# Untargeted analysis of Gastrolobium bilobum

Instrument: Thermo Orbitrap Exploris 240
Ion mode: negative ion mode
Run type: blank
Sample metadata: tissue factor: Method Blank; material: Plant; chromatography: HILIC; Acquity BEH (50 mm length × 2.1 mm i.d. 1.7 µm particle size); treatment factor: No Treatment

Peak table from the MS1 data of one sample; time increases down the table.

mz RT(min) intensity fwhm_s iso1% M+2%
219.8495 3.71 4.6e4 1 - -
301.7752 3.71 4.3e4 6 - -
543.7637 3.71 3.0e4 1 - -
565.7116 3.71 3.0e4 1 - -
200.8651 3.72 3.2e4 1 - -
254.7940 3.72 3.6e4 7 - -
228.9867 3.72 3.7e4 2 - -
223.9084 3.72 2.9e4 2 - -
143.9521 3.72 2.8e4 1 - -
165.9292 3.72 4.4e4 4 - -
159.9191 3.72 4.2e4 3 - -
200.8527 3.73 4.7e4 2 - -
222.8408 3.73 4.4e4 4 - -
298.8396 3.73 3.3e4 1 - -
302.8077 3.73 3.2e4 1 - -
230.9015 3.73 2.9e4 2 - -
355.9120 3.73 2.8e4 1 - -
68.9958 3.73 7.0e4 2 - -
228.8539 3.73 3.7e4 5 - -
295.8313 3.73 3.3e4 1 - -
182.9193 3.73 3.7e4 2 - -
68.0142 3.73 3.2e4 1 - -
175.9419 3.73 2.9e4 2 - -
92.0097 3.73 2.9e4 2 - -
326.8344 3.73 5.0e4 8 - -
136.8629 3.73 3.2e4 1 - -
247.8922 3.73 2.9e4 1 - -
193.9269 3.74 3.7e4 1 - -
219.8497 3.74 2.7e4 2 - -
462.8949 3.74 3.8e4 3 - -
496.7901 3.74 3.7e4 3 - -
147.0186 3.74 3.4e4 2 - -
386.7667 3.74 3.1e4 1 - -
237.8395 3.75 3.7e4 3 - -
230.9015 3.75 3.2e4 2 - -
227.0579 3.75 6.6e4 1 - -
96.0203 3.75 3.6e4 3 - -
242.8216 3.75 2.9e4 1 - -
237.8243 3.75 4.2e4 5 - -
425.7693 3.75 3.2e4 1 - -
83.9310 3.76 4.0e4 9 - -
199.8050 3.76 3.6e4 1 - -
159.9192 3.76 3.1e4 2 - -
343.7164 3.77 3.4e4 1 - -
241.9137 3.77 4.0e4 3 - -
379.8633 3.77 4.4e4 4 - -
400.7013 3.78 5.2e4 3 - -
132.9351 3.78 3.5e4 1 - -
510.8023 3.78 2.8e4 1 - -
295.8312 3.79 4.0e4 2 - -
82.9719 3.79 3.0e4 1 - -
302.8072 3.79 3.6e4 1 - -
91.0000 3.80 2.7e5 2 - -
